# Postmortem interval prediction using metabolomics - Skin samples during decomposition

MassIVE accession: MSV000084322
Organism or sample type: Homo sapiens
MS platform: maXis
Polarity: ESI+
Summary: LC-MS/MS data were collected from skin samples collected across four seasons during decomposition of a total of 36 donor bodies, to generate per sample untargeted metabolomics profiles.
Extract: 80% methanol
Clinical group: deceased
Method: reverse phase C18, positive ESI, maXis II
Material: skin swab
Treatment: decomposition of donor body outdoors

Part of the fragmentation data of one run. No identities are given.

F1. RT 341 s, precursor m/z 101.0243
m/z, Abund
90.5159, 20
101.0260, 100

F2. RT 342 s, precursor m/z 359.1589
m/z, Abund
105.0135, 10
105.0297, 12
149.0352, 8
149.0597, 30
163.0750, 100
164.0812, 13
165.1591, 20
167.0804, 10
167.1376, 16
181.1532, 19
195.1026, 11
199.0996, 18
203.0738, 12
207.1715, 16
213.1095, 9
215.1042, 10
230.1596, 9
233.0715, 12
247.0394, 13
247.2106, 18
248.0399, 14
251.1178, 12
261.1483, 14
271.1809, 12
285.1931, 11
323.2685, 9
329.0573, 9
329.2064, 9
339.2572, 16
340.2917, 11
341.1915, 13
343.1522, 10
343.2114, 12
357.1353, 9
357.1694, 8
357.2229, 30

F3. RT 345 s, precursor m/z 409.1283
m/z, Abund
99.0778, 4
127.0923, 5
152.1499, 4
159.1200, 5
183.1047, 4
201.1022, 5
209.0734, 3
215.0300, 4
229.1362, 5
265.1972, 7
275.2372, 2
277.2137, 5
291.1013, 2
295.2347, 6
322.2496, 3
323.1232, 2
328.1476, 3
351.1164, 4
365.1646, 2
371.1736, 7
379.0372, 4
407.0144, 4
407.1457, 13
407.2151, 2
409.1264, 100

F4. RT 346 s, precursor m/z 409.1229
m/z, Abund
94.0594, 8
105.0309, 10
113.1015, 7
123.1126, 9
139.1051, 7
167.0607, 8
192.1133, 4
193.1482, 8
211.1524, 7
214.9859, 6
223.2145, 7
249.2147, 4
255.1502, 5
257.1473, 6
258.3026, 6
263.1402, 6
277.2253, 6
280.1539, 4
281.1115, 7
282.1761, 9
313.0851, 4
321.2078, 5
333.2962, 7
340.2123, 5
346.1538, 7
352.2776, 6
370.2434, 5
374.3008, 6
385.0723, 4
389.2481, 5
407.0580, 7
407.1145, 4
407.1525, 12
407.2445, 14
407.2631, 13
409.1284, 100

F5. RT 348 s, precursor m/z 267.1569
m/z, Abund
98.9641, 8
98.9880, 39
116.0264, 5
123.0834, 5
137.0036, 9
155.0357, 3
155.1057, 13
168.1569, 8
169.1227, 9
179.1442, 6
184.1677, 9
205.1884, 5
209.1214, 6
211.0689, 5
211.1128, 11
213.1326, 9
231.1633, 7
249.1462, 11
249.1803, 11
250.1657, 11
250.2075, 6
251.2021, 5
251.7395, 5
263.0526, 6
265.1137, 7
265.1847, 4
267.1573, 100

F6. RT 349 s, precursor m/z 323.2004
m/z, Abund
109.0093, 3
121.1021, 5
137.0001, 100
137.9993, 4
139.0096, 3
155.0098, 28
179.1018, 3
179.1673, 4
193.0609, 18
211.0727, 42
212.0815, 7
221.1520, 3
245.0815, 4
249.1216, 8
250.1356, 3
267.0871, 4
267.1393, 69
268.1540, 6
305.2540, 4
307.2638, 6
321.1403, 3
321.2025, 4
323.1976, 93

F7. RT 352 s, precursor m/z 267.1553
m/z, Abund
98.9860, 23
107.0507, 9
109.0979, 13
141.1233, 8
149.1287, 6
161.1218, 12
163.1441, 9
179.1615, 5
181.1582, 7
197.1554, 8
207.1425, 3
208.0974, 9
209.1038, 5
211.1026, 7
231.2083, 5
249.1398, 6
249.2236, 7
255.0157, 7
267.1532, 100

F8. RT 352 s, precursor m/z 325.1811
m/z, Abund
98.9860, 10
105.0684, 8
110.9848, 9
136.9975, 12
138.9578, 5
138.9807, 32
143.0890, 8
150.0677, 9
155.0917, 6
156.9663, 17
156.9920, 100
179.1494, 8
193.1129, 4
206.0889, 7
207.1554, 8
211.0761, 9
213.0518, 83
228.1636, 3
237.1564, 5
247.2486, 6
265.2132, 12
269.0810, 9
269.1169, 73
270.1093, 13
279.2132, 6
289.2522, 5
307.2490, 16
309.2159, 4
323.0930, 3
323.1516, 8
323.1932, 16

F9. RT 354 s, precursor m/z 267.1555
m/z, Abund
81.0761, 7
83.0861, 9
97.1047, 7
149.1293, 10
151.1152, 12
151.1478, 7
155.1052, 8
167.0823, 4
169.1288, 9
177.0879, 6
205.1583, 11
207.0906, 13
209.0737, 8
221.0405, 8
225.1078, 5
231.1937, 8
233.1826, 8
239.0835, 9
243.0677, 8
249.1509, 8
251.1888, 7
265.1336, 4
267.1589, 100

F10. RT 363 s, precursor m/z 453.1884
m/z, Abund
113.0881, 2
123.0456, 2
135.0672, 2
145.1244, 2
149.0453, 2
149.0672, 2
163.0748, 4
177.0935, 2
195.1114, 2
215.1824, 3
221.2104, 2
237.1662, 2
249.1487, 2
253.2237, 2
262.1387, 2
264.0933, 2
265.1720, 2
267.0482, 2
295.1926, 2
305.9113, 2
331.1002, 2
331.1537, 12
332.1663, 2
355.2742, 2
362.1426, 2
390.2942, 2
410.3205, 2
416.2409, 2
433.3269, 2
435.3119, 2
437.3249, 2
438.2939, 2
450.1981, 2
450.2855, 2
451.2871, 3
453.1878, 100

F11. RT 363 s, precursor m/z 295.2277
m/z, Abund
81.0686, 12
93.0753, 11
99.0834, 11
109.0533, 9
127.0795, 10
127.1209, 14
135.0747, 12
139.1076, 9
149.0609, 12
151.1082, 10
153.0877, 10
153.1145, 6
160.9884, 10
165.1242, 8
169.1125, 10
175.1070, 13
179.0869, 9
179.1385, 50
180.1332, 10
181.1507, 11
183.1416, 16
187.1443, 6
189.0991, 10
191.1089, 9
203.1472, 7
215.0172, 9
227.1053, 9
227.1322, 11
249.2082, 10
253.1457, 8
259.1922, 8
267.0392, 7
277.2157, 100
278.2176, 22
279.2311, 27
293.2083, 20

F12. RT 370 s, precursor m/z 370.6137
m/z, Abund
99.0799, 6
104.9930, 4
105.0351, 47
111.1167, 4
140.0871, 6
161.1366, 8
163.0755, 100
164.0852, 5
171.1005, 7
213.1536, 6
235.0121, 4
250.0456, 3
251.0271, 3
253.0164, 4
265.2065, 4
271.0397, 3
295.2331, 3
317.2930, 4
320.2962, 3
337.2872, 4
353.2163, 4
353.2507, 5
357.0407, 5
368.1531, 9

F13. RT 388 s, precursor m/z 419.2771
m/z, Abund
85.1045, 1
105.0368, 2
106.0347, 2
133.0730, 2
163.0604, 5
163.0779, 13
164.0807, 2
165.0716, 1
173.1262, 1
177.1187, 1
187.0218, 1
211.1090, 1
215.0141, 1
215.1193, 1
217.1038, 1
219.1259, 1
219.1575, 1
228.2245, 1
228.2450, 2
239.1251, 2
240.1559, 1
249.0259, 1
289.1538, 1
293.0892, 1
301.1553, 2
315.2729, 1
327.1766, 1
333.1795, 3
345.1755, 1
357.2330, 1
366.1537, 1
373.2570, 1
389.2294, 1
417.2211, 2
417.3080, 1
419.2751, 100

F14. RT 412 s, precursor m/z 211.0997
m/z, Abund
97.0713, 19
104.8528, 14
105.0311, 37
110.0780, 15
123.0428, 11
149.0591, 100
149.0867, 17
150.0639, 20
175.1483, 8
193.1218, 10
193.1913, 9
194.1412, 14

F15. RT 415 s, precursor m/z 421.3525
m/z, Abund
85.0972, 14
89.0598, 16
110.1063, 11
127.0221, 9
127.1340, 14
133.0863, 31
134.0941, 18
152.9852, 15
162.9750, 24
169.0888, 9
177.1151, 19
178.1117, 10
180.9898, 63
183.1687, 11
183.2091, 13
236.9699, 13
237.0510, 23
239.1040, 24
239.1466, 69
240.1393, 15
241.1623, 11
247.2182, 9
247.2476, 10
255.0645, 24
259.0314, 9
273.2623, 11
278.0905, 9
293.0997, 10
294.1154, 13
299.2625, 9
311.1253, 26
315.2841, 20
367.1967, 22
392.3082, 9
419.2805, 16
421.3466, 100

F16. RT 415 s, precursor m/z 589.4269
m/z, Abund
110.1120, 2
135.1242, 2
151.1024, 2
166.0880, 2
178.1232, 2
205.1588, 2
217.0628, 2
233.0856, 3
233.1555, 2
245.1136, 2
261.0958, 2
265.2151, 2
267.0941, 2
283.1628, 2
293.2092, 2
311.2276, 2
321.2455, 2
331.9993, 3
332.2181, 2
341.2928, 2
364.9707, 2
366.1483, 2
379.2189, 2
411.3477, 3
418.2000, 2
429.2956, 2
438.2651, 2
467.2260, 2
511.3716, 3
525.3127, 2
551.3251, 3
573.3942, 2
587.3519, 3
587.3947, 2
587.4350, 2
589.4261, 100

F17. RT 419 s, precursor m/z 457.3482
m/z, Abund
93.0713, 2
95.0866, 3
109.0674, 2
111.0798, 2
125.1265, 2
135.0456, 6
139.1505, 2
166.0931, 2
167.1667, 2
190.1637, 1
199.1283, 2
201.0750, 2
211.2073, 3
219.1714, 1
229.2175, 3
231.1703, 2
247.2356, 2
253.0738, 1
275.1346, 2
281.0555, 2
288.2828, 2
299.1773, 2
317.1906, 2
327.1241, 2
332.3072, 2
339.2301, 1
389.1334, 3
389.1921, 3
411.3244, 2
412.3125, 2
430.3225, 2
433.2160, 2
441.3364, 2
455.1631, 1
455.3619, 3
457.3510, 100

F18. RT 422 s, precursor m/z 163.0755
m/z, Abund
105.0338, 32
163.0742, 100

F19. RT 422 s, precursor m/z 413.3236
m/z, Abund
107.0826, 3
111.0418, 2
125.1122, 2
135.1184, 1
148.0586, 2
151.1454, 1
165.1414, 2
167.1030, 2
175.1116, 1
175.1526, 2
177.0287, 1
197.0888, 2
209.0233, 2
211.1236, 1
217.1933, 2
233.0867, 3
233.2206, 2
253.2008, 2
270.2632, 2
274.2803, 1
299.2391, 1
309.1808, 1
331.2751, 2
359.1637, 2
359.2732, 2
383.3134, 1
390.0947, 1
394.3574, 1
395.2897, 2
396.3769, 2
397.3227, 2
397.3536, 1
411.2721, 2
411.3102, 2
411.3772, 2
413.3198, 100

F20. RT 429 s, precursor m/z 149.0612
m/z, Abund
105.0343, 27
149.0610, 100

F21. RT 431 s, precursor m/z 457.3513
m/z, Abund
95.0928, 63
109.0972, 52
133.0948, 48
137.0601, 43
159.1180, 65
175.0934, 49
181.1185, 44
195.1414, 68
203.1275, 68
205.1605, 46
215.0170, 45
233.0881, 51
243.0870, 55
243.2178, 45
245.0841, 53
245.1405, 73
245.2344, 80
261.1280, 42
271.1394, 53
281.2212, 43
283.2141, 100
309.1267, 58
314.2762, 43
317.2131, 45
325.2895, 78
327.1511, 92
352.3101, 53
409.3514, 90
414.3450, 43
421.2873, 47
421.3629, 53
437.3184, 43
438.3086, 44
439.1347, 47
455.3325, 65
455.3691, 78

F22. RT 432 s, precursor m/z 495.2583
m/z, Abund
133.1011, 3
151.1573, 1
154.1162, 2
195.1300, 2
211.1066, 2
212.1130, 1
221.0423, 1
245.1898, 1
247.1678, 2
261.2240, 2
267.0302, 1
267.1060, 2
293.1573, 2
295.1655, 1
298.1695, 2
309.0521, 1
327.0638, 4
327.0902, 2
357.2720, 3
377.2074, 1
383.0851, 3
383.1284, 9
384.1114, 2
384.1479, 3
439.1112, 2
439.1884, 23
440.1940, 6
449.3351, 1
458.2952, 2
475.3791, 1
479.3573, 3
480.3993, 1
492.3432, 2
492.3754, 1
493.3322, 7
495.2538, 100

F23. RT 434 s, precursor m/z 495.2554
m/z, Abund
101.0570, 6
111.0836, 5
117.0904, 5
165.0741, 4
169.0887, 4
175.1252, 6
177.1155, 7
191.0916, 5
205.0214, 4
222.7986, 4
245.1511, 5
262.1115, 4
274.2049, 4
275.1312, 5
281.1384, 5
309.0374, 4
309.1928, 7
318.2926, 4
337.1026, 5
337.1283, 5
337.3072, 6
383.1346, 8
389.2928, 5
415.2694, 4
431.3185, 5
439.1973, 16
440.1730, 9
465.3315, 4
465.3717, 4
475.3408, 7
477.1974, 4
478.3771, 6
479.3947, 5
493.2466, 10
493.3315, 50
495.2496, 100

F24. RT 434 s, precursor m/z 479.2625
m/z, Abund
105.0408, 7
118.0639, 6
163.0753, 7
174.0986, 9
175.0120, 7
177.1050, 8
181.1705, 5
267.1555, 9
277.1818, 7
309.1660, 7
325.2077, 7
329.2874, 5
352.2501, 7
367.0395, 6
367.1330, 5
386.2321, 7
387.3271, 6
390.1631, 9
397.2312, 5
405.2019, 6
416.3553, 5
418.3056, 7
423.1960, 29
424.1833, 11
431.1361, 5
433.3353, 10
439.3147, 5
443.2822, 5
445.3651, 6
460.2387, 5
461.2850, 5
461.3723, 6
462.3282, 12
477.2484, 12
477.3207, 31
479.2598, 100

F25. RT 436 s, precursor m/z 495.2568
m/z, Abund
101.0303, 1
105.0735, 1
137.0968, 1
175.1333, 1
204.1421, 1
207.1551, 1
229.1874, 1
249.1461, 1
251.0290, 2
259.0989, 1
261.1114, 1
283.1478, 1
283.1749, 1
284.1592, 1
289.1797, 1
297.2442, 1
339.1111, 1
383.1219, 4
384.1388, 1
392.6978, 1
420.1017, 1
429.2869, 1
435.3614, 1
439.1330, 1
439.1949, 12
439.3225, 1
440.1926, 3
441.2108, 3
444.2859, 1
447.3373, 1
477.3082, 1
479.3900, 3
480.4000, 1
493.2421, 1
493.3328, 5
495.2553, 100

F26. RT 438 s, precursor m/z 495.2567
m/z, Abund
99.0064, 2
101.0603, 2
111.0812, 2
125.1306, 3
127.1152, 2
175.1003, 2
213.0531, 3
213.1059, 2
221.1466, 4
275.2069, 2
283.1729, 2
284.1414, 2
307.1804, 2
310.0712, 2
327.0598, 2
365.1901, 4
367.1472, 3
383.1392, 4
385.1012, 2
385.1574, 6
439.1790, 7
441.1647, 5
441.2140, 13
442.1709, 2
442.1954, 3
442.2274, 3
457.3128, 2
458.3093, 2
475.3059, 4
475.3885, 2
479.3947, 4
480.4062, 5
493.1888, 2
493.2882, 2
493.3316, 6
495.2563, 100

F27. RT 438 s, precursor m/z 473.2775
m/z, Abund
107.0869, 18
113.0305, 40
138.9986, 19
139.0794, 20
145.0618, 17
145.0918, 31
157.0057, 18
185.0202, 38
187.1453, 24
213.0019, 81
233.0606, 20
241.0756, 18
253.1615, 20
259.0789, 18
261.1068, 90
269.0467, 20
269.0749, 19
287.0836, 59
299.2540, 35
309.2687, 23
315.1511, 33
317.1250, 20
317.1562, 36
327.2271, 20
343.1462, 50
371.1849, 19
371.2316, 18
373.2177, 29
373.2520, 20
399.1720, 23
401.2145, 18
412.3271, 17
417.3947, 19
456.3475, 27
471.3209, 100
473.2778, 56

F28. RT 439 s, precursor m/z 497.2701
m/z, Abund
87.0458, 4
107.0777, 7
177.0895, 4
181.1180, 5
187.1153, 4
189.1346, 4
189.1576, 4
231.0586, 5
244.1123, 4
245.1024, 5
251.0173, 4
259.1839, 5
261.1100, 12
301.1598, 4
311.2603, 5
365.1253, 6
365.1915, 18
365.2640, 4
385.1536, 7
386.1466, 5
393.1875, 6
395.2003, 5
437.2341, 4
437.3383, 4
440.7763, 5
441.2102, 8
442.2012, 5
479.3952, 26
480.4036, 4
481.3122, 5
494.3055, 5
494.3545, 4
495.2568, 84
495.3158, 6
495.3560, 6
497.2718, 100

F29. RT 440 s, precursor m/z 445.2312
m/z, Abund
110.0949, 16
111.0836, 15
143.1091, 13
149.1330, 14
175.1089, 17
179.0626, 22
205.1232, 18
207.1250, 37
219.1426, 13
221.0108, 15
229.1308, 13
233.0798, 57
234.0813, 18
237.2300, 17
239.1728, 23
253.2188, 14
256.2024, 15
259.0112, 19
259.0373, 14
263.1479, 16
287.1613, 13
289.1824, 15
300.2799, 13
321.2507, 14
327.2832, 13
343.1507, 16
355.2235, 16
379.3399, 15
389.1492, 14
425.3067, 15
425.3718, 22
427.3324, 20
429.2769, 15
443.0825, 14
443.2476, 21
443.3250, 100

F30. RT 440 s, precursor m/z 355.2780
m/z, Abund
75.0284, 84
118.0890, 48
131.0848, 77
135.0792, 83
137.0596, 76
141.1629, 85
167.1774, 51
185.1039, 20
206.8995, 63
215.1134, 40
236.2448, 83
237.0693, 67
263.2286, 64
264.2567, 50
265.2626, 45
302.2939, 59
303.2825, 58
313.1728, 60
313.2978, 100
314.1936, 33
316.7516, 45
321.2664, 29
331.3084, 95
331.3546, 51
333.2609, 57
338.1771, 42
339.2152, 50
339.2536, 34
339.2815, 94
353.1418, 53
353.2126, 100
353.3066, 48

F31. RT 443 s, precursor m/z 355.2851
m/z, Abund
105.0240, 17
135.1138, 11
137.0909, 24
142.1256, 17
171.1156, 25
179.1407, 12
195.2117, 8
220.1050, 10
251.1751, 22
252.1204, 16
268.1926, 13
285.2415, 29
313.3108, 9
318.2187, 23
331.2375, 17
331.2828, 29
331.3059, 23
332.3088, 11
333.2879, 7
336.2840, 10
336.3124, 16
353.2289, 6
353.2536, 15
355.2893, 100

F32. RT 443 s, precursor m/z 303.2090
m/z, Abund
89.0237, 100
89.0503, 29
89.0646, 32
91.0553, 19
107.0706, 30
108.0539, 25
145.0414, 31
145.0875, 84
146.0878, 15
163.0941, 21
197.2145, 24
201.1278, 18
248.1507, 12
257.2344, 25

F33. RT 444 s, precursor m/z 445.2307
m/z, Abund
97.0684, 9
109.0987, 11
131.0706, 7
161.0729, 11
164.1521, 8
173.0798, 6
179.0579, 7
183.1200, 6
185.1335, 9
188.0869, 7
193.1149, 8
233.0769, 22
234.0884, 6
236.1713, 10
271.1584, 8
285.1374, 6
298.2837, 7
314.2708, 6
315.0991, 7
317.2107, 8
317.2643, 7
341.2796, 6
343.1488, 7
343.2896, 6
344.1765, 8
372.0155, 5
388.2731, 8
389.1763, 6
389.2305, 6
426.3110, 6
427.3108, 9
427.3519, 13
442.1920, 6
443.2343, 8
443.3364, 86
445.2365, 100

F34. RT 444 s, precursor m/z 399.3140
m/z, Abund
97.0913, 3
97.1073, 6
111.0140, 3
165.0478, 6
167.1448, 9
177.1667, 8
185.0268, 5
213.2284, 5
273.1414, 7
287.2524, 5
325.1692, 2
341.2071, 5
343.1440, 4
357.2481, 6
363.1687, 4
363.3187, 6
379.3151, 6
382.3574, 4
397.1850, 4
397.2919, 27
397.3392, 15
399.3148, 100

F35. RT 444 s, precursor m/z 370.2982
m/z, Abund
233.0634, 64
309.2754, 83
315.1816, 100
321.8095, 52
326.9947, 27
368.3491, 63
368.4133, 61

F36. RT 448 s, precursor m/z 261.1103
m/z, Abund
163.1497, 3
259.1961, 2
261.1116, 100

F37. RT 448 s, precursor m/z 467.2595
m/z, Abund
109.0602, 79
113.0598, 63
130.0616, 22
151.0932, 51
163.1407, 50
176.1397, 46
183.1054, 57
201.1397, 68
210.8257, 28
228.1196, 38
239.2272, 51
241.0055, 61
251.1370, 56
275.2241, 21
277.2283, 47
282.2782, 40
283.1760, 53
293.3480, 19
296.2307, 50
309.1382, 43
311.2058, 70
342.3016, 52
353.2062, 43
365.1874, 45
377.3204, 34
379.2671, 41
423.3236, 35
437.2747, 14
449.3816, 32
450.2739, 36
451.3527, 24
461.5429, 35
464.2990, 47
464.3333, 31
465.2772, 28
465.3438, 100

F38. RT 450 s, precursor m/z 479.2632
m/z, Abund
95.0857, 5
97.0982, 6
153.0796, 5
161.1176, 4
175.1500, 3
187.1337, 3
195.0523, 3
211.1025, 3
215.1808, 5
233.1562, 3
247.1695, 3
265.2140, 3
275.0097, 3
278.1241, 3
279.2245, 3
281.2399, 3
285.2736, 3
287.1645, 3
310.1857, 3
338.2570, 3
364.3531, 4
369.1205, 4
369.1452, 3
396.3453, 3
401.3041, 3
403.2693, 3
419.3035, 3
423.0830, 5
423.1843, 5
423.2206, 4
424.2060, 3
459.2765, 3
462.3627, 5
476.3119, 3
477.3551, 6
479.2596, 100

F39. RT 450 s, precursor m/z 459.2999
m/z, Abund
95.0883, 25
97.0999, 28
105.0735, 28
118.0809, 29
127.0352, 46
169.0149, 36
193.1616, 27
197.0100, 72
199.0240, 78
200.0315, 22
212.1552, 25
217.0332, 56
225.0623, 27
240.1949, 22
253.0393, 21
253.0730, 47
255.1810, 27
273.0932, 33
274.0656, 22
274.0779, 26
280.2257, 22
287.1464, 30
309.2799, 31
315.1614, 26
327.1427, 100
329.0896, 31
329.1481, 35
363.0843, 21
385.1823, 24
386.2420, 40
397.2956, 32
413.3101, 22
440.3557, 22
441.3428, 34
456.3908, 25
457.3379, 99

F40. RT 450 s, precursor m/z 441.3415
m/z, Abund
93.0674, 40
109.0446, 51
111.1200, 39
119.0894, 39
139.0817, 77
155.1149, 54
157.0899, 42
169.9493, 45
171.1143, 36
175.1008, 37
175.1486, 100
187.1501, 36
191.1436, 42
191.1620, 45
201.1645, 61
205.1853, 47
217.1983, 88
219.1724, 41
227.1103, 37
233.0713, 75
235.1260, 33
241.1440, 36
245.2223, 73
280.2594, 51
281.2285, 69
286.2682, 49
310.2654, 43
321.1768, 38
339.2620, 49
382.2711, 39
405.3909, 41
421.3503, 75
423.3271, 50
424.3624, 44
439.2981, 35
439.3531, 55
